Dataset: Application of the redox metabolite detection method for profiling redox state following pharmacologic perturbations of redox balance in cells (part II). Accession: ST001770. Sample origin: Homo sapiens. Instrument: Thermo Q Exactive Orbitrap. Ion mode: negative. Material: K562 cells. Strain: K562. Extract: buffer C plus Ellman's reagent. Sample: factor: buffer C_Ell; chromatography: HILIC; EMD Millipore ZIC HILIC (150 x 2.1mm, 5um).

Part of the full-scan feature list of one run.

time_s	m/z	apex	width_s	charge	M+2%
104	272.231	2.1e5	11	-	-
104	362.238	2.0e5	8	-	-
104	88.063	2.0e5	9	-	-
104	303.233	1.9e5	14	-	-
104	91.289	1.9e5	9	-	-
104	94.068	1.8e5	9	-	-
104	689.477	1.7e5	6	-	-
104	334.312	1.4e5	6	-	-
104	352.323	1.3e5	6	-	-
104	325.275	1.3e5	6	-	-
104	90.954	1.2e5	9	-	-
104	242.176	9.4e4	6	-	-
105	673.485	4.0e5	31	1	-
105	379.032	3.9e5	11	-	-
105	293.143	3.2e5	7	-	-
105	509.289	2.4e5	8	-	-
105	340.286	1.4e5	7	-	-
106	297.153	1.1e6	10	1	-
106	848.606	1.0e6	58	-	-
106	349.009	1.0e6	11	-	-
106	297.244	7.3e5	11	1	-
106	426.988	4.4e5	7	-	-
106	276.987	4.3e5	9	-	-
106	804.581	4.1e5	45	-	-
106	758.575	3.5e5	11	-	-
106	388.156	3.4e5	5	-	-
106	700.533	3.4e5	45	-	-
106	394.007	3.0e5	10	-	-
106	671.468	2.9e5	13	-	-
106	422.231	2.9e5	7	-	-
106	267.233	2.7e5	12	-	-
106	293.645	2.6e5	10	-	-
106	750.543	2.5e5	13	-	-
106	522.921	2.5e5	6	-	-
106	280.237	2.4e5	13	-	-
106	371.292	1.5e5	9	-	-
106	672.500	1.5e5	15	-	-
107	391.025	9.5e5	8	-	-
107	241.217	7.2e5	13	1	-
107	277.145	2.3e5	9	-	-
108	260.992	8.2e5	11	1	-
108	180.013	7.9e5	13	-	-
108	761.551	6.8e5	19	1	-
108	305.019	6.1e5	7	-	-
108	224.002	5.4e5	8	-	-
108	522.284	4.0e5	11	-	-
108	807.600	3.6e5	21	-	-
108	717.531	3.5e5	19	-	-
108	259.984	3.4e5	9	-	-
108	319.987	2.7e5	4	-	-
108	185.969	2.5e5	13	-	-
108	257.990	2.4e5	8	-	-
108	335.223	2.3e5	6	-	-
108	407.166	2.3e5	6	-	-
108	508.906	2.1e5	8	-	-
108	105.751	2.1e5	8	-	-
108	269.212	1.8e5	9	-	-
108	235.171	1.8e5	13	-	-
108	524.300	1.7e5	15	-	-
108	376.251	1.6e5	13	-	-
108	506.979	1.6e5	6	-	-
108	244.998	1.4e5	8	-	-
108	305.976	1.4e5	6	-	-
109	393.023	1.0e6	12	1	-
109	317.990	9.5e5	8	-	-
109	290.991	5.5e5	10	-	-
109	265.029	2.9e5	9	-	-
109	324.291	1.7e5	18	-	-
109	310.112	5.9e4	8	-	-
110	274.000	8.4e5	11	-	-
110	440.953	8.2e5	9	1	25
110	334.994	8.1e5	9	-	-
110	275.979	7.6e5	10	-	-
110	818.973	6.3e5	8	-	-
110	233.155	4.4e5	5	-	-
110	138.020	4.2e5	13	-	-
110	435.252	3.9e5	16	-	-
110	350.016	3.2e5	9	-	-
110	336.013	3.2e5	11	-	-
110	377.010	3.0e5	6	-	-
110	123.999	3.0e5	11	-	-
110	760.519	2.7e5	8	-	-
110	481.313	2.3e5	12	-	-
110	382.999	2.1e5	15	-	-
110	481.039	2.1e5	12	-	-
110	334.983	1.8e5	6	-	-
110	251.013	1.7e5	8	-	-
110	239.129	1.6e5	4	-	-
110	243.197	1.6e5	13	-	-
110	309.985	1.4e5	8	-	-
111	322.998	2.3e5	11	-	-
111	417.338	9.5e4	23	-	-
112	582.343	1.0e6	16	1	-
112	456.973	9.8e5	9	-	-
112	425.004	9.3e5	4	-	-
112	764.569	8.6e5	38	-	-
112	478.294	8.0e5	13	1	-
112	291.124	7.9e5	7	-	-
112	343.261	7.3e5	11	-	-
112	806.596	7.2e5	49	-	-
112	272.124	4.1e5	7	-	-
112	226.181	3.6e5	10	-	-
112	236.484	2.8e5	4	-	-
112	251.483	2.4e5	4	-	-
112	407.221	2.1e5	9	-	-
112	604.327	2.1e5	6	-	-
112	599.321	2.0e5	17	-	-
112	269.140	1.8e5	3	-	-
112	320.604	1.4e5	13	-	-
112	568.363	1.4e5	9	-	-
112	313.239	1.3e5	6	-	-
112	523.287	1.3e5	4	-	-
112	308.990	1.2e5	13	-	-
112	238.109	1.1e5	4	-	-
113	436.284	7.0e5	18	-	-
113	480.310	6.3e5	22	-	-
113	409.237	5.3e5	17	1	-
113	639.902	3.5e5	9	1	-
113	354.102	2.9e5	6	-	-
113	597.305	2.6e5	17	-	-
113	616.473	2.5e5	16	1	-
113	332.975	2.2e5	9	-	-
113	571.289	6.2e4	9	-	-
114	557.330	8.4e5	16	1	-
114	458.969	5.3e5	9	-	-
114	185.155	4.5e5	9	-	-
114	367.065	2.9e5	10	-	-
114	551.957	2.6e5	8	-	-
114	315.230	1.9e5	6	-	-
114	462.299	1.8e5	15	-	-
114	457.237	1.6e5	9	-	-
114	351.218	1.5e5	6	-	-
114	376.973	1.4e5	6	-	-
114	273.133	1.4e5	15	-	-
114	540.330	1.2e5	6	-	-
114	610.375	1.2e5	6	-	-
114	323.081	1.1e5	8	-	-
114	453.282	9.3e4	11	-	-
114	494.325	7.6e4	6	-	-
114	249.150	7.5e4	6	-	-
114	282.208	7.1e4	6	-	-
116	258.008	8.0e5	6	-	-
116	503.973	1.5e5	6	-	-
116	332.984	1.4e5	8	-	-
116	483.170	1.3e5	8	-	-
117	349.977	7.2e5	9	-	-
117	350.985	3.1e5	12	-	-
117	464.315	2.9e5	17	-	-
117	874.624	2.5e5	36	-	-
117	365.118	2.3e5	9	-	-
117	554.311	1.9e5	15	-	-
117	329.234	1.7e5	9	-	-
117	515.991	1.3e5	6	-	-
117	249.032	9.9e4	6	-	-
118	320.102	3.7e5	11	-	-
118	356.959	1.6e5	8	-	-
119	452.279	6.5e5	16	-	-
119	354.963	5.4e5	10	-	-
119	757.101	3.9e5	11	-	-
119	191.978	3.3e5	8	-	-
119	542.346	2.9e5	13	1	-
119	544.179	2.7e5	4	-	-
119	369.312	2.6e5	12	-	-
119	332.931	2.6e5	6	-	-
119	333.250	2.0e5	7	-	-
119	221.082	1.9e5	8	-	-
119	337.239	1.8e5	13	-	-
119	297.047	1.8e5	5	-	-
119	301.012	1.6e5	4	-	-
120	355.074	1.0e6	9	1	-
120	689.177	5.9e5	6	1	-
120	401.266	4.0e5	8	-	-
120	396.088	2.3e5	11	-	-
120	528.294	8.2e4	15	-	-
120	431.069	8.2e4	6	-	-
120	474.134	7.9e4	15	-	-
120	389.028	7.7e4	11	-	-
121	333.593	7.1e5	11	-	-
121	243.992	5.8e5	4	-	-
121	74.135	5.3e5	8	-	-
121	74.005	5.2e5	11	-	-
121	83.274	4.9e5	8	-	-
121	230.997	4.1e5	8	-	-
121	530.070	4.1e5	5	1	-
121	114.038	3.8e5	11	-	-
121	437.287	2.9e5	8	-	-
121	239.140	1.7e5	24	-	-
121	264.161	1.4e5	29	-	-
123	341.281	9.5e5	12	-	-
123	333.119	4.9e5	9	-	-
123	333.125	2.1e5	6	-	-
123	675.385	1.8e5	7	-	-
123	335.017	1.7e5	4	-	-
123	676.386	1.4e5	6	-	-
123	555.315	1.0e5	4	-	-
124	641.213	6.5e5	7	1	-
124	344.027	1.6e5	6	-	-
125	229.135	3.0e5	7	-	-
125	351.034	2.6e5	9	-	-
125	347.244	2.2e5	5	-	-
125	430.145	2.1e5	10	1	-
125	305.097	1.9e5	9	-	-
125	261.946	1.4e5	6	-	-
125	315.081	1.2e5	9	-	-
125	233.093	1.2e5	4	-	-
125	223.029	1.1e5	18	-	-
125	449.327	9.4e4	9	-	-
125	349.202	8.8e4	4	-	-
125	698.562	8.0e4	9	-	-
125	283.192	7.8e4	6	-	-
125	287.086	7.0e4	4	-	-
125	261.149	6.7e4	6	-	-
125	397.227	6.3e4	6	-	-
125	457.236	6.0e4	11	-	-
125	604.327	6.0e4	4	-	-
126	672.500	6.2e4	19	-	-
127	214.018	8.4e5	9	-	-
127	197.996	6.3e5	9	-	-
127	255.984	5.8e5	7	1	56
127	169.987	5.2e5	9	-	-
127	168.984	3.2e5	13	-	-
127	807.600	2.7e5	39	-	-
127	258.008	2.6e5	6	-	-
127	761.551	2.6e5	19	-	-
127	514.285	2.2e5	7	1	-
127	342.285	2.1e5	11	-	-
127	185.119	1.5e5	9	-	-
127	321.001	1.5e5	9	-	-
127	746.517	1.4e5	13	-	-
127	134.895	1.3e5	15	-	-
127	875.627	1.2e5	28	-	-
127	426.969	1.2e5	19	-	-
127	277.018	1.0e5	6	-	-
127	292.192	9.8e4	9	-	-
127	224.039	9.4e4	4	-	-
127	259.948	9.3e4	6	-	-
127	238.109	8.7e4	11	-	-
127	450.314	7.5e4	11	-	-
127	309.280	6.1e4	6	-	-
127	275.150	6.0e4	4	-	-
127	349.991	6.0e4	4	-	-
128	393.981	2.4e5	7	-	-
128	517.989	1.3e5	9	1	-
128	289.932	1.1e5	5	-	-
129	154.963	4.8e5	9	-	-
129	295.898	4.5e5	8	-	-
129	123.999	2.3e5	11	-	-
129	795.563	2.1e5	30	-	-
129	842.562	2.0e5	21	-	-
129	154.985	1.9e5	24	-	-
129	717.531	1.9e5	28	-	-
129	228.161	1.7e5	8	-	-
129	260.493	9.1e4	10	-	-
129	75.009	9.1e4	13	-	-
129	513.994	8.6e4	6	-	-
129	896.605	8.4e4	9	-	-
129	182.010	8.0e4	17	-	-
129	438.992	7.2e4	11	-	-
129	111.009	6.9e4	9	-	-
129	521.994	6.6e4	9	-	-
129	457.054	6.5e4	9	-	-
129	494.326	6.0e4	6	-	-
129	451.343	5.9e4	6	-	-
130	297.896	1.1e5	9	-	-
130	243.171	6.1e4	9	-	-
131	195.030	7.9e5	9	-	-
131	171.103	7.7e5	17	-	-
131	170.028	5.9e5	11	-	-
131	268.065	4.4e5	7	1	-
131	375.890	3.5e5	13	-	-
131	313.250	1.9e5	7	1	-
131	159.103	1.9e5	11	-	-
131	78.986	1.6e5	15	-	-
131	231.987	1.5e5	6	-	-
131	349.087	1.5e5	9	-	-
131	281.060	1.3e5	4	-	-
131	459.327	1.2e5	13	1	-
131	238.067	1.2e5	8	-	-
131	723.520	1.1e5	9	-	-
131	185.112	1.0e5	11	-	-
131	231.985	9.7e4	5	-	-
131	261.492	9.2e4	9	-	-
131	168.030	8.1e4	9	-	-
131	501.665	7.7e4	14	-	-
131	371.067	6.4e4	13	-	-
131	225.186	6.0e4	9	-	-
133	610.066	2.4e5	9	1	-
133	293.918	1.1e5	4	-	-
133	378.242	1.1e5	10	-	-
133	589.028	8.5e4	6	-	-
134	254.698	6.3e5	9	3	-
134	205.920	3.3e5	9	-	-
134	255.135	3.2e5	5	-	-
134	291.921	3.1e5	6	-	-
134	464.302	2.9e5	6	1	-
134	157.087	2.7e5	32	-	-
134	289.923	2.1e5	8	-	-
134	231.124	2.0e5	8	-	-
134	124.994	1.9e5	19	-	-
134	154.088	1.8e5	13	-	-
134	344.036	1.6e5	8	2	-
134	183.103	1.4e5	9	-	-
134	117.929	1.4e5	71	-	-
134	872.608	1.3e5	17	-	-
134	302.991	1.2e5	4	-	-
134	127.077	1.2e5	11	-	-
134	273.171	1.1e5	6	-	-
134	224.020	1.0e5	5	-	-
134	407.131	9.9e4	6	-	-
134	250.018	9.7e4	6	-	-
134	236.125	9.6e4	11	-	-
134	345.204	9.4e4	5	-	-
134	318.986	9.3e4	9	-	-
134	762.555	9.2e4	11	-	-
134	255.631	8.9e4	4	-	-
134	514.673	8.4e4	10	-	-
135	350.119	5.8e5	5	1	-
135	372.157	2.8e5	6	1	-
135	429.629	1.3e5	10	2	-
135	557.082	1.2e5	5	1	-
135	408.125	1.2e5	6	-	-
135	561.970	1.1e5	11	-	-
135	272.141	6.5e4	6	-	-
136	245.130	6.8e5	5	1	-
136	556.965	4.9e5	9	1	-
136	236.093	4.6e5	8	-	-
136	207.012	3.8e5	6	-	-
136	174.056	3.4e5	11	-	-
136	500.957	2.7e5	19	-	-
136	238.128	2.4e5	11	1	-
136	153.992	1.6e5	13	-	-
136	381.125	1.6e5	6	-	-
136	263.577	1.5e5	5	-	-
136	187.098	1.4e5	13	-	-
136	548.148	1.4e5	3	-	-
136	179.035	1.3e5	9	-	-
136	285.219	1.3e5	6	-	-
136	871.661	1.2e5	15	-	-
136	241.145	1.0e5	5	-	-
136	169.087	1.0e5	19	-	-
136	832.612	9.6e4	30	-	-
136	385.210	9.5e4	6	-	-
136	260.114	9.3e4	9	-	-
136	545.975	9.3e4	6	-	-
136	261.124	9.2e4	4	-	-
136	240.584	9.0e4	5	-	-
136	336.996	8.8e4	11	-	-
136	171.067	8.7e4	9	-	-
136	487.650	8.0e4	6	2	-
136	338.960	7.9e4	11	-	-
136	237.134	7.7e4	6	-	-
136	237.998	7.1e4	10	-	-
136	309.101	6.8e4	9	-	-
136	646.987	6.6e4	6	-	-
136	421.018	6.5e4	4	-	-
136	153.989	6.5e4	9	-	-
136	380.258	6.4e4	6	-	-
137	452.096	4.3e5	9	1	-
137	277.029	2.2e5	12	1	-
138	182.046	1.0e6	11	-	-
138	202.109	8.1e5	22	1	-
138	279.992	5.9e5	12	1	-
138	700.504	1.1e5	28	-	-
138	373.992	9.7e4	14	-	-
138	515.982	9.3e4	11	-	-
138	531.086	9.2e4	7	-	-
138	122.025	8.9e4	9	-	-
138	135.045	8.4e4	9	-	-
138	277.968	7.5e4	11	-	-
138	239.968	6.6e4	9	-	-
139	239.056	2.5e5	10	1	-
139	501.949	1.9e5	18	-	-
139	480.976	9.9e4	11	1	44
140	141.983	1.0e6	13	-	-
140	206.004	5.4e5	13	-	-
140	129.051	4.4e5	11	-	-
140	197.013	4.1e5	11	-	-
140	143.980	3.9e5	11	-	-
140	165.019	3.9e5	109	-	-
140	503.982	3.4e5	13	1	15
140	126.996	2.9e5	11	-	-
140	476.948	2.8e5	8	1	43
140	112.052	2.2e5	90	-	-
140	136.994	1.8e5	11	-	-
140	749.539	1.1e5	9	-	-
140	87.009	8.4e4	22	-	-
140	297.946	6.2e4	6	-	-
142	110.991	3.2e5	24	-	-
142	135.030	2.0e5	84	-	-
142	237.006	1.8e5	11	-	-
142	131.062	1.3e5	13	-	-
142	213.964	1.0e5	9	-	-
142	114.038	9.0e4	22	-	-
144	138.015	6.5e5	15	-	-
144	95.014	1.4e5	26	-	-
144	460.331	7.5e4	6	-	-
144	423.966	6.9e4	11	-	-
147	248.973	7.6e4	29	-	-
147	238.109	6.7e4	11	-	-
147	114.934	5.9e4	32	-	-
